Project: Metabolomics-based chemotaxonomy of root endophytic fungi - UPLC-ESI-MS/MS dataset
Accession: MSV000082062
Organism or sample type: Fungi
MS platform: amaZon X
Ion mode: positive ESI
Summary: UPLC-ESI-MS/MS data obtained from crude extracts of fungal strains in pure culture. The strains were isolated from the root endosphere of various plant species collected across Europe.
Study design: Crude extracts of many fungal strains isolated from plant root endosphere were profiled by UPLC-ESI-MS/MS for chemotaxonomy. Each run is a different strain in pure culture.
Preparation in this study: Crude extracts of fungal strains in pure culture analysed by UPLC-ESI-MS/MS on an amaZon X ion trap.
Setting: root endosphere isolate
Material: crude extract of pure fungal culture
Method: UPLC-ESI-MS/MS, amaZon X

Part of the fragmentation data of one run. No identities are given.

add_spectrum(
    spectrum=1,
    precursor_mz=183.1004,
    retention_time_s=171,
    peak_list=[(109.0486,159),(120.9276,460),(123.0008,1000),(142.0384,203),(153.1441,124),(155.0839,330),(159.9567,161),(162.9889,227),(163.8659,478),(165.0531,377),(171.9892,186)]
)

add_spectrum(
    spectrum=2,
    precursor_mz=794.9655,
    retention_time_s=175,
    peak_list=[(461.0895,21),(474.0792,28),(477.9806,38),(479.0198,25),(487.0275,29),(490.9764,35),(492.0187,39),(502.0151,66),(503.0272,25),(504.9890,41),(519.0184,30),(520.0546,95),(521.0028,27),(530.0168,256),(531.0256,49),(546.0533,80),(547.0247,43),(548.0042,1000),(548.9827,221),(566.3818,24),(568.7898,28),(570.2806,24)]
)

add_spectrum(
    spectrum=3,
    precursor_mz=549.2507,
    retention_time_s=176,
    peak_list=[(319.9409,45),(410.9975,62),(421.0132,35),(438.0332,576),(439.0312,1000),(440.0272,273),(441.0157,48),(451.0118,48),(451.9933,49),(475.0433,32),(475.9609,31),(477.9773,37),(503.0201,39),(505.0370,54),(505.9612,47),(506.9908,49),(520.0050,81),(520.9967,169),(521.9647,59),(529.9854,136),(530.9977,385),(532.0190,188)]
)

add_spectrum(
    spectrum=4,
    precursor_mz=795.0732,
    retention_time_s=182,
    peak_list=[(451.0441,24),(459.0461,24),(477.0374,25),(477.9512,31),(479.0367,23),(487.0945,33),(490.9694,29),(502.0037,64),(503.0633,23),(505.0530,23),(519.0458,44),(520.0558,79),(521.1362,25),(530.0348,220),(531.0153,50),(545.9976,77),(547.0162,27),(548.0046,1000),(549.0123,211),(567.2245,27),(568.2949,34),(571.0086,29)]
)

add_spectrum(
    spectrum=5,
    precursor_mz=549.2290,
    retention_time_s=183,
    peak_list=[(410.9561,51),(419.9808,39),(437.1430,34),(438.0173,420),(439.0361,1000),(440.0463,253),(441.0327,77),(451.0695,56),(452.0810,48),(477.9955,31),(488.0430,33),(503.0820,77),(504.0164,34),(504.9607,56),(506.0286,33),(506.9953,31),(520.0291,101),(520.9960,165),(530.0151,68),(530.9709,314),(532.0142,116),(533.0748,46)]
)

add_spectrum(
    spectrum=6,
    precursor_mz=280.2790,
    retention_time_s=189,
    peak_list=[(145.0809,75),(159.1051,182),(161.0778,263),(163.0773,143),(176.0906,128),(177.0794,304),(178.1085,149),(179.0706,235),(186.1017,139),(187.0676,544),(188.0609,75),(202.0754,413),(204.0877,70),(205.0695,404),(206.0319,70),(208.0369,1000),(209.0988,86),(220.0408,190),(231.0551,69),(248.0375,211),(249.0395,88),(262.0464,126)]
)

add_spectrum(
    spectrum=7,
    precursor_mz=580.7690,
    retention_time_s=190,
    peak_list=[(272.0289,106),(300.0978,43),(302.0499,1000),(303.0578,207),(333.1500,60),(335.2011,106),(418.0762,33),(436.0515,49),(439.0367,32),(477.0840,30),(484.0822,31),(505.8336,30),(519.9271,46),(530.0021,34),(544.0754,37),(545.9507,129),(546.8802,39),(547.9567,72),(549.0740,124),(550.0132,35),(560.9534,30),(564.0787,40)]
)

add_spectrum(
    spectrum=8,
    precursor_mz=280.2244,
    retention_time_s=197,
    peak_list=[(131.0928,127),(135.0695,109),(151.0500,106),(159.0759,137),(161.0151,271),(163.1052,159),(176.0803,230),(177.0342,349),(178.0657,165),(179.0268,197),(187.0535,507),(192.0560,100),(202.0511,334),(204.1002,105),(205.0257,458),(208.0606,1000),(209.0591,113),(220.0450,161),(248.0078,177),(261.1601,116),(262.0441,141),(263.0901,112)]
)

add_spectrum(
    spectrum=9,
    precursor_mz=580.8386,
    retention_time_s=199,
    peak_list=[(272.0482,132),(302.0030,1000),(333.1350,76),(335.1436,531),(421.1156,114),(452.0905,110),(455.9774,131),(465.9579,125),(485.0101,105),(501.3385,95),(517.0085,89),(519.0198,86),(533.2235,81),(535.3656,75),(541.9912,97),(543.9436,133),(545.1538,86),(548.9881,80),(553.4471,163),(561.1340,89),(562.0276,128),(564.0250,184)]
)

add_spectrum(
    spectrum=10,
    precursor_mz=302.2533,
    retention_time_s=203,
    peak_list=[(159.0669,141),(173.0466,78),(199.0308,91),(208.8971,74),(214.0505,77),(215.0454,82),(226.8864,76),(228.0798,102),(241.0990,74),(241.9948,100),(243.0657,227),(254.0487,130),(256.0418,121),(265.2207,91),(267.0839,83),(271.0254,682),(272.0475,1000),(272.9866,82),(282.0437,148),(283.0695,728),(284.0703,233),(285.0489,169)]
)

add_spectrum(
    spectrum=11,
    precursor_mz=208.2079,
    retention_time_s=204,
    peak_list=[(123.0464,115),(130.1121,74),(131.0397,99),(133.0195,357),(135.9730,78),(145.0528,59),(147.9822,476),(148.1552,183),(150.9877,63),(158.0310,315),(159.0415,170),(161.0286,76),(164.0929,62),(173.8722,180),(174.2151,62),(176.0278,1000),(177.8033,58),(178.0870,138),(188.0685,185),(190.8854,127),(191.1200,178),(192.0219,119)]
)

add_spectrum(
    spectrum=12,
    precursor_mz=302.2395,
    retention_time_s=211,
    peak_list=[(189.1027,38),(200.9354,22),(213.1156,23),(215.1096,24),(227.0459,53),(228.0276,58),(229.0098,20),(240.0843,23),(242.0124,24),(253.9753,105),(258.0782,20),(269.9989,94),(271.0277,321),(272.0269,1000),(273.0586,112),(275.0412,20),(281.0849,22),(282.1804,26),(283.0339,161),(284.0797,29),(285.1398,39)]
)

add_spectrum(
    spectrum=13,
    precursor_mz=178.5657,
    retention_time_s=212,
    peak_list=[(131.0245,262),(149.0448,498),(149.3699,362),(158.9690,1000)]
)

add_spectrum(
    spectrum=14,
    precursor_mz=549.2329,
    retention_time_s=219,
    peak_list=[(318.0816,369),(362.1274,361),(411.9804,204),(415.2153,260),(439.0006,1000),(439.9145,222),(474.3967,224),(485.9995,219),(486.9484,260),(489.9840,276),(502.9509,272),(504.1028,213),(505.0757,189),(512.0552,468),(521.0337,227),(522.0187,267),(530.0017,826),(530.1810,196),(531.0049,780),(531.2345,209),(532.0921,977),(533.0444,809)]
)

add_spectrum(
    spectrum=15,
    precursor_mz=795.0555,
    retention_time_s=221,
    peak_list=[(496.9584,554),(549.1392,411),(567.0646,460),(567.6320,405),(585.0000,607),(586.9224,661),(717.2498,414),(729.9993,580),(733.0231,474),(734.9650,395),(749.3652,408),(756.7476,604),(757.1462,832),(758.9686,1000),(759.6571,591),(762.0795,608),(775.1304,527),(775.5062,554),(775.9229,747),(776.9836,754),(777.9576,439),(781.1799,694)]
)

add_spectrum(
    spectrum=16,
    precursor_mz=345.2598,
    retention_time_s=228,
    peak_list=[(169.0443,108),(283.0635,21),(313.0860,1000),(314.0323,157),(327.0961,141),(328.0879,34)]
)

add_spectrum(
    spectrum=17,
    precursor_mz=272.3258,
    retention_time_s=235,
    peak_list=[(144.0419,70),(173.9977,70),(187.0450,122),(200.0789,101),(206.9597,82),(211.0274,119),(213.0633,60),(215.0622,130),(225.1340,63),(227.1270,113),(228.0986,198),(228.9324,122),(229.0971,70),(237.0847,135),(237.9595,120),(243.0199,233),(243.8343,78),(253.0725,1000),(254.0871,432),(255.0869,306),(256.0988,181),(257.1158,117)]
)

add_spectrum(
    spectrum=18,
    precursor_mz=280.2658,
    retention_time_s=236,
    peak_list=[(117.0938,108),(131.0445,116),(141.0453,117),(159.0879,156),(161.0368,540),(162.0171,140),(163.1068,241),(175.9995,181),(177.0949,264),(178.0851,247),(179.0158,238),(187.0487,696),(192.0142,183),(202.0822,396),(203.9991,125),(205.0612,587),(208.0535,1000),(220.0977,247),(243.1220,161),(247.9939,264),(261.0809,214),(262.0015,172)]
)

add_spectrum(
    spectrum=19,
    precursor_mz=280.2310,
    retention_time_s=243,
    peak_list=[(131.1297,255),(137.0354,195),(149.0640,175),(159.0246,405),(161.0413,580),(163.0906,280),(164.0488,230),(177.0312,447),(178.0736,353),(179.0486,1000),(187.0440,629),(191.0092,185),(192.0851,231),(202.0238,727),(205.0529,700),(208.0427,655),(220.0352,347),(243.1133,179),(248.0282,204),(249.0695,200),(261.0154,309),(262.0422,332)]
)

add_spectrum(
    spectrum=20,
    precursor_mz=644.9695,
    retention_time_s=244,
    peak_list=[(319.0714,235),(333.1490,300),(334.0601,1000),(334.9913,510),(389.0629,280),(504.1854,338),(544.2540,211),(546.7419,271),(571.2737,259),(579.9603,331),(580.8517,303),(586.0542,278),(598.9821,217),(599.9404,223),(600.4958,276),(609.9435,566),(614.0864,475),(618.4834,313),(625.1974,419),(626.0767,626),(626.9299,385),(628.0713,624)]
)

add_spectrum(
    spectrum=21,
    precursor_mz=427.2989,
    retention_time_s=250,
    peak_list=[(201.1525,1000),(213.0316,558),(226.0049,606),(227.0757,630),(235.0796,477),(248.1180,432),(249.1407,500),(253.0296,555),(263.0769,554),(265.1119,708),(271.0981,567),(277.0574,456),(293.1008,982),(294.9817,515),(300.0987,993),(305.0790,606),(311.1269,800),(363.1910,495),(382.1303,514),(408.0471,457),(409.1953,953),(410.1191,521)]
)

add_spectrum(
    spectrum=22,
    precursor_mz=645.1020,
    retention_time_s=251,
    peak_list=[(302.0577,147),(303.0059,33),(333.1159,46),(334.0701,1000),(335.0593,227),(544.1378,33),(556.5218,20),(581.9810,24),(583.3359,25),(626.1694,25),(634.1174,22)]
)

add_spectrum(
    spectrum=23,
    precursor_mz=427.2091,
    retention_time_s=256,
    peak_list=[(147.0908,200),(149.0701,174),(169.0015,189),(184.1507,181),(200.2096,223),(245.1089,185),(256.0760,176),(281.1342,190),(295.0696,178),(300.1458,211),(311.1421,258),(329.1835,170),(350.0664,174),(368.9098,289),(391.0667,503),(392.0376,208),(399.0961,157),(407.2114,252),(408.1471,527),(409.1314,1000),(410.1374,577),(411.0617,200)]
)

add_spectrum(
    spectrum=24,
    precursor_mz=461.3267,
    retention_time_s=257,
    peak_list=[(177.0617,21),(213.0238,25),(253.0402,20),(285.1686,22),(299.1857,32),(311.1563,30),(411.1433,164),(412.1516,42),(429.1441,1000),(430.1652,272),(431.1291,50),(442.0670,39),(443.1720,179),(444.1432,56),(445.1458,33)]
)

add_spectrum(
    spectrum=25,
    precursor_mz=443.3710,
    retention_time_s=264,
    peak_list=[(173.0419,67),(200.0908,69),(223.0685,233),(231.0271,81),(237.0624,87),(271.0895,650),(272.1324,172),(282.1199,110),(298.1513,249),(305.1678,81),(311.1653,85),(323.1598,81),(332.2040,124),(383.1367,252),(393.1552,76),(394.2315,84),(395.1360,120),(409.1621,68),(410.1456,1000),(411.1065,322),(426.1243,147),(427.0941,124)]
)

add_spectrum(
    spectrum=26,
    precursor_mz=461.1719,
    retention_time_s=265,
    peak_list=[(299.1187,158),(321.0343,87),(334.0310,96),(363.1112,91),(379.1007,97),(397.1522,88),(399.1550,100),(401.1142,86),(411.1302,117),(412.1253,149),(415.1959,131),(416.1814,122),(425.0387,184),(429.1516,1000),(430.1218,264),(441.0983,96),(441.4401,109),(442.1375,282),(443.0638,553),(444.1112,333),(445.1769,206),(453.5236,157)]
)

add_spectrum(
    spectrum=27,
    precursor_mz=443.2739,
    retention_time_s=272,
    peak_list=[(133.1522,170),(161.0029,136),(177.0872,201),(212.1228,127),(238.0058,146),(261.9893,155),(271.0909,151),(282.0103,447),(311.1251,172),(381.1494,130),(398.1125,129),(399.1920,129),(407.1100,155),(409.0646,163),(410.1824,454),(411.1958,267),(415.1486,1000),(416.2186,221),(424.1577,174),(425.1136,667),(426.1054,476),(427.1277,211)]
)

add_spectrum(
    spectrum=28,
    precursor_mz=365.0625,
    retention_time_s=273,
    peak_list=[(199.0798,183),(201.1575,54),(209.1576,76),(213.1295,62),(223.1129,97),(227.1227,390),(228.1529,33),(239.0936,42),(241.1385,96),(243.1321,105),(245.1142,1000),(251.1222,156),(255.1018,772),(257.0794,72),(265.0871,49),(269.1374,109),(273.1495,117),(283.0814,64),(301.0462,46),(329.0942,331),(345.0955,56),(347.1225,559)]
)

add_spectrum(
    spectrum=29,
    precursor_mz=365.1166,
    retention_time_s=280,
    peak_list=[(223.1099,149),(245.1465,330),(255.1116,149),(257.0649,149),(259.0919,185),(271.0949,132),(273.1393,216),(275.1227,124),(280.0284,112),(287.1025,219),(289.1404,158),(301.1304,185),(303.1532,232),(305.0374,285),(307.0804,132),(319.1901,135),(321.0168,242),(329.0780,237),(345.1132,528),(346.0374,254),(347.0930,1000),(347.3118,199)]
)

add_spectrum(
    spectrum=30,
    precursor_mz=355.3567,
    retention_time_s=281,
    peak_list=[(157.0979,918),(209.0836,244),(211.0226,135),(219.0804,142),(226.0972,232),(227.1000,1000),(234.0802,140),(235.0870,219),(239.0182,236),(241.0676,178),(249.1491,192),(253.0755,139),(257.1127,195),(267.0752,138),(269.0541,148),(271.1152,203),(277.1205,338),(295.1255,386),(313.1364,215),(336.0782,139),(337.1193,791),(338.0706,226)]
)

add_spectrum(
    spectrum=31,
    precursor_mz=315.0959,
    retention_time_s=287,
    peak_list=[(187.1474,28),(199.1459,29),(209.0985,40),(211.0847,65),(213.0659,26),(227.1010,239),(237.0907,432),(238.0749,71),(245.1012,134),(255.0689,1000),(256.1093,112),(257.1534,37),(269.1264,258),(270.0458,45),(273.1108,88),(279.1857,41),(287.0887,726),(288.0724,73),(295.0577,39),(296.0775,38),(297.0931,486),(298.0808,63)]
)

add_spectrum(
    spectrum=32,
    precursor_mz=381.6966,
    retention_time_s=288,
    peak_list=[(157.0944,990),(227.0772,464),(233.2000,274),(235.1717,250),(247.0503,488),(259.1218,313),(261.0534,278),(265.0646,238),(273.1674,321),(275.0921,438),(277.1179,485),(285.1323,292),(288.1346,384),(293.1471,462),(295.0970,224),(303.0682,426),(321.1550,567),(336.1544,340),(353.1259,350),(362.1679,265),(363.1266,1000),(364.1371,241)]
)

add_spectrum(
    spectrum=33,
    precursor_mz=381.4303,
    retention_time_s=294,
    peak_list=[(231.0895,218),(233.1007,151),(247.0872,156),(253.1461,163),(270.0724,147),(273.1229,281),(275.1520,441),(277.1348,268),(285.1201,615),(286.1156,182),(289.1527,291),(291.0921,153),(293.1330,371),(303.1389,835),(304.1118,216),(317.1351,344),(321.1220,364),(327.1663,150),(335.1783,514),(345.1194,242),(363.1885,1000),(364.1428,320)]
)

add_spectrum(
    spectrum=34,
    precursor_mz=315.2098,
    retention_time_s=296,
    peak_list=[(183.0901,250),(195.0725,701),(227.0581,379),(237.0231,350),(239.1184,259),(253.0443,1000),(254.0782,220),(255.0709,846),(256.0986,259),(267.0938,304),(269.1714,377),(270.2104,315),(271.1204,726),(272.1211,203),(273.1164,305),(277.0992,222),(285.0878,518),(287.0628,956),(295.0805,600),(296.0703,458),(297.1098,763),(298.1104,189)]
)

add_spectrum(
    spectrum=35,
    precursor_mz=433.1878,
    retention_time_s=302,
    peak_list=[(167.1577,21),(195.1430,471),(196.1692,84),(223.0891,1000),(224.1307,150),(251.0708,468),(252.0490,61),(321.1503,26),(397.1225,82),(413.1531,88),(414.1317,64),(415.1331,208),(416.1444,23)]
)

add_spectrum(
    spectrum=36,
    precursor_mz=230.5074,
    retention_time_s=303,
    peak_list=[(121.1392,142),(137.1783,121),(138.0528,120),(155.0166,159),(156.1469,141),(159.0507,175),(169.1702,251),(172.2093,122),(173.1839,160),(181.0949,180),(184.9884,210),(187.0669,127),(187.9011,124),(195.9906,115),(200.2103,111),(201.0533,309),(202.0177,162),(210.2111,107),(211.0527,1000),(211.1913,122),(212.0374,362),(214.0530,152)]
)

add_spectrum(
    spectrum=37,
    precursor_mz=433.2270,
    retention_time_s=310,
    peak_list=[(195.1870,264),(223.0833,635),(251.0816,480),(273.0860,117),(275.1110,104),(285.1072,130),(291.1055,98),(309.0687,116),(319.1052,158),(342.0828,111),(355.0894,151),(372.1017,193),(386.0959,103),(387.1610,112),(397.1115,725),(398.2977,183),(399.1039,240),(413.1310,181),(414.1209,412),(415.1195,1000),(416.1566,363),(417.1072,128)]
)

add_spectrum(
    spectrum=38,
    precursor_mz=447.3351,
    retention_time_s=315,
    peak_list=[(181.1141,41),(209.1445,344),(210.1175,34),(237.0921,1000),(238.1131,171),(265.1162,346),(266.0455,63),(267.0737,28),(411.1443,144),(428.1723,41),(429.1477,271),(430.1640,99),(439.7169,22)]
)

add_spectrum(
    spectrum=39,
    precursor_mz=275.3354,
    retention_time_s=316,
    peak_list=[(147.0508,381),(159.1045,128),(161.0646,75),(177.1443,164),(177.9980,107),(182.9992,113),(186.0932,83),(187.0470,139),(201.0475,420),(213.0693,625),(214.1643,59),(215.1227,164),(215.9700,489),(217.0363,124),(229.1533,159),(231.0695,360),(233.1081,244),(247.0849,144),(255.0821,82),(255.9902,58),(257.0635,1000),(258.2029,59)]
)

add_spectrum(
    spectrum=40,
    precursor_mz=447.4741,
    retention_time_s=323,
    peak_list=[(209.1243,253),(227.0714,85),(237.1225,1000),(238.1468,113),(265.0650,168),(266.1373,66),(289.0677,72),(315.0645,76),(327.0774,66),(331.0634,69),(374.0284,62),(375.0788,70),(387.1336,78),(393.0318,88),(395.1484,90),(411.1349,240),(412.1589,113),(413.1784,125),(428.1016,174),(429.1039,577),(430.0744,238),(431.1760,212)]
)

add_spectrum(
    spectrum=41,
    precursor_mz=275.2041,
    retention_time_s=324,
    peak_list=[(157.1228,90),(174.1032,79),(176.9703,107),(183.0872,105),(187.0790,99),(199.0471,104),(201.0688,218),(209.1055,196),(213.0560,682),(214.1272,88),(217.0708,158),(227.0925,1000),(228.1158,199),(229.0596,176),(231.0990,386),(233.0533,78),(241.0488,119),(245.0835,261),(247.0634,103),(255.0917,713),(256.0479,102),(257.0672,445)]
)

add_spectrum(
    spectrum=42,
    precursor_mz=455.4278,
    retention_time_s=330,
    peak_list=[(255.1087,30),(273.0495,44),(301.1908,22),(313.1213,23),(316.0449,21),(329.0583,30),(337.1135,52),(355.1158,1000),(356.1060,194),(357.0428,20),(396.0005,22),(436.1087,62),(437.1523,221),(438.1996,46),(439.1609,52)]
)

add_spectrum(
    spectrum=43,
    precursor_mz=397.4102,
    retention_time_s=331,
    peak_list=[(243.1149,94),(273.0643,179),(277.0902,123),(287.0827,323),(299.1484,121),(301.0593,180),(305.1182,89),(315.1484,235),(319.1553,195),(333.1758,143),(337.1072,219),(338.0772,99),(349.1415,87),(351.1594,263),(353.1666,101),(355.1157,107),(361.0892,263),(369.1573,191),(378.1750,178),(379.1047,1000),(379.2892,97),(380.1455,276)]
)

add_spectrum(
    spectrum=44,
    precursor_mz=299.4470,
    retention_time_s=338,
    peak_list=[(195.1349,53),(197.0890,116),(199.1059,50),(211.1427,151),(213.0628,60),(221.0561,63),(229.0861,47),(235.1381,43),(237.1075,40),(239.0839,645),(240.0711,60),(241.0542,107),(242.0618,56),(253.1103,167),(255.1007,234),(256.1360,89),(257.1172,394),(258.1188,69),(263.0961,121),(271.0458,105),(281.1026,1000),(282.1362,89)]
)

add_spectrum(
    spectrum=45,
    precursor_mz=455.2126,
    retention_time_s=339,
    peak_list=[(273.1384,126),(313.0913,103),(337.1000,101),(339.0908,84),(355.1045,418),(356.0785,158),(357.1077,135),(370.0724,122),(371.1241,93),(377.1099,95),(391.0956,89),(393.0767,133),(395.1297,181),(399.2203,120),(409.1584,150),(419.1700,190),(421.1456,122),(435.1304,562),(436.1344,207),(437.1705,1000),(438.1166,304),(439.1291,232)]
)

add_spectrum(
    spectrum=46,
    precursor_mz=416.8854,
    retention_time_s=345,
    peak_list=[(223.1523,266),(241.1410,197),(243.0685,233),(259.1341,261),(261.1452,434),(265.1800,279),(275.1325,532),(293.1251,523),(295.1995,277),(303.1476,880),(307.1473,338),(319.1437,362),(321.1595,1000),(335.1196,542),(339.0654,269),(345.1341,284),(353.1614,308),(363.1734,587),(381.1785,986),(397.1526,739),(398.2032,313),(399.1996,827)]
)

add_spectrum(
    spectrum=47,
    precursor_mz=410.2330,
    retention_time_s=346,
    peak_list=[(121.1099,42),(160.1156,40),(161.0564,84),(162.0861,116),(165.1370,46),(174.1024,48),(212.1166,106),(213.1442,66),(226.1498,275),(227.1207,73),(242.1331,113),(243.1396,44),(256.0869,114),(259.0827,55),(260.1078,178),(261.1097,63),(271.1271,1000),(272.1290,153),(309.0419,119),(391.0660,136),(392.1209,101),(393.0957,114)]
)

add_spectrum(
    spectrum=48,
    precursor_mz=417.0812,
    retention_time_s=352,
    peak_list=[(137.0563,99),(243.1453,55),(245.0503,73),(271.0977,46),(291.0864,144),(293.1064,52),(303.0669,53),(329.0732,650),(330.1204,121),(337.1342,53),(339.1808,67),(351.2234,42),(353.2213,60),(355.1340,82),(369.1464,49),(379.2014,165),(381.1237,105),(389.1809,86),(397.1253,1000),(398.1415,276),(399.1917,320),(400.2112,79)]
)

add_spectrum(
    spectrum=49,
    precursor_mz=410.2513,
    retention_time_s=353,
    peak_list=[(211.1407,200),(225.1139,165),(226.0924,260),(260.1715,228),(263.1263,162),(271.1060,967),(272.1701,266),(297.1807,206),(305.1194,158),(307.1437,182),(309.1035,277),(323.1499,232),(333.1191,347),(351.0760,250),(364.1643,159),(365.1615,219),(373.1017,199),(375.1198,239),(390.2415,361),(391.1717,1000),(392.1676,619),(393.1344,873)]
)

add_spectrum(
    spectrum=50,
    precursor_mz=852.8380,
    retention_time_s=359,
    peak_list=[(380.3686,26),(398.3338,308),(399.3304,37),(435.1022,31),(439.1574,95),(560.3176,27),(706.3848,1000),(707.4048,436),(708.3840,88),(815.2862,21)]
)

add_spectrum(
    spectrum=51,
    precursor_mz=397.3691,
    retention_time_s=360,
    peak_list=[(219.0479,44),(241.0645,53),(269.1326,65),(273.1187,61),(287.0804,45),(291.0764,53),(297.1270,51),(301.1130,85),(311.1299,60),(315.1416,1000),(316.1360,207),(319.1732,134),(333.1533,78),(336.1360,55),(337.0836,159),(338.0749,59),(351.2177,70),(355.1489,98),(361.1419,162),(378.1420,191),(379.1479,560),(380.1127,94)]
)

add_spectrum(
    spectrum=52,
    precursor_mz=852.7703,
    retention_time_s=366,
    peak_list=[(369.1063,22),(398.3473,72),(405.1630,43),(419.1993,29),(423.1711,655),(424.2564,71),(433.1030,46),(435.1664,86),(437.1105,43),(439.1458,109),(450.0953,36),(451.1183,1000),(452.1084,225),(453.1387,319),(454.0953,23),(455.2095,21),(706.3848,377),(707.4219,144),(708.4044,27),(752.0780,24),(832.1527,44),(833.3042,49)]
)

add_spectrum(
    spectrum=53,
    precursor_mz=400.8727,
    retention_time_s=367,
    peak_list=[(173.0683,93),(213.1649,100),(231.0596,81),(235.0829,85),(243.0847,162),(293.1487,103),(295.1243,85),(297.1217,100),(303.1837,81),(321.1594,116),(335.1879,170),(337.1970,107),(343.1429,84),(347.1646,100),(355.2295,117),(363.1557,252),(364.1637,116),(365.2006,423),(381.1245,1000),(382.1355,328),(383.1803,771),(384.2003,113)]
)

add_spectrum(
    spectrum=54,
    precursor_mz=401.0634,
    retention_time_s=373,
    peak_list=[(199.1325,165),(203.1333,136),(227.1735,154),(229.1310,182),(243.0874,247),(245.0998,220),(255.1518,126),(259.1197,121),(281.1600,160),(295.1506,126),(299.0526,226),(319.1388,152),(321.1682,142),(335.1179,156),(337.2977,221),(347.1608,169),(355.1385,278),(363.1438,297),(365.1538,609),(381.1389,1000),(382.1427,288),(383.1774,975)]
)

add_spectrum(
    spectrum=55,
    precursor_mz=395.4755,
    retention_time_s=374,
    peak_list=[(273.1178,155),(291.0965,149),(293.1711,121),(301.1562,122),(309.1292,168),(317.1375,122),(319.1489,220),(331.1669,206),(334.1567,129),(335.1661,182),(337.1461,276),(338.1412,94),(349.1404,237),(351.2017,112),(359.1938,162),(360.1617,162),(367.1875,242),(368.1780,81),(376.1383,94),(377.1502,1000),(378.1566,301),(379.1491,84)]
)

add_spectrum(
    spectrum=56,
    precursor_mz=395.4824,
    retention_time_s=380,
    peak_list=[(255.0771,69),(256.1483,145),(257.0394,78),(271.1176,88),(275.1049,104),(282.0148,75),(317.1401,168),(319.1533,135),(331.1305,155),(333.1895,129),(335.0914,444),(337.0982,73),(348.1757,71),(349.2254,172),(351.1146,80),(353.1437,78),(359.1229,176),(367.1400,104),(376.1104,239),(377.1472,1000),(378.1712,135),(379.2200,110)]
)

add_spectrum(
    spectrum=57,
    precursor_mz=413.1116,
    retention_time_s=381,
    peak_list=[(227.1181,129),(241.1078,111),(243.1328,141),(260.0992,131),(297.1159,158),(305.1211,130),(333.1019,98),(335.1109,156),(347.2040,104),(349.2207,103),(351.1967,222),(353.0915,148),(365.1856,124),(367.1319,143),(369.1094,1000),(370.1160,104),(375.1502,178),(377.1316,240),(393.1699,837),(394.1918,347),(395.1204,918),(396.1010,231)]
)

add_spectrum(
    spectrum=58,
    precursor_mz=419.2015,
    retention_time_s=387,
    peak_list=[(215.1281,242),(216.1271,94),(235.1129,95),(243.1009,364),(245.1168,375),(263.0842,143),(283.1202,113),(289.0571,135),(293.2066,105),(335.1116,145),(363.1688,112),(365.2024,154),(371.2396,120),(381.2206,375),(382.1514,137),(383.1952,215),(387.1397,101),(389.1770,228),(399.1849,1000),(400.1165,290),(401.1928,542),(404.0954,223)]
)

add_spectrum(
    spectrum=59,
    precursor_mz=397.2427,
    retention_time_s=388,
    peak_list=[(227.0840,115),(283.1353,118),(291.1316,181),(293.1335,132),(301.1115,282),(313.1119,130),(315.1324,183),(317.1165,140),(319.1233,168),(331.1778,148),(333.1457,109),(335.1129,256),(337.1272,322),(343.1489,198),(349.2092,264),(351.1201,414),(359.1254,188),(361.1302,385),(367.1830,168),(377.1557,855),(378.1381,277),(379.1537,1000)]
)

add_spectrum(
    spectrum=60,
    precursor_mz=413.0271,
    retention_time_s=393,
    peak_list=[(243.0625,45),(289.0636,29),(297.0760,44),(323.1423,37),(333.1329,56),(335.1172,47),(337.1568,85),(339.1305,46),(349.1602,45),(351.1440,43),(353.1642,63),(365.1521,38),(367.1959,79),(369.1591,102),(370.1599,32),(375.1725,63),(377.1386,115),(378.1530,43),(393.1325,219),(394.1862,53),(395.1394,1000),(396.1423,264)]
)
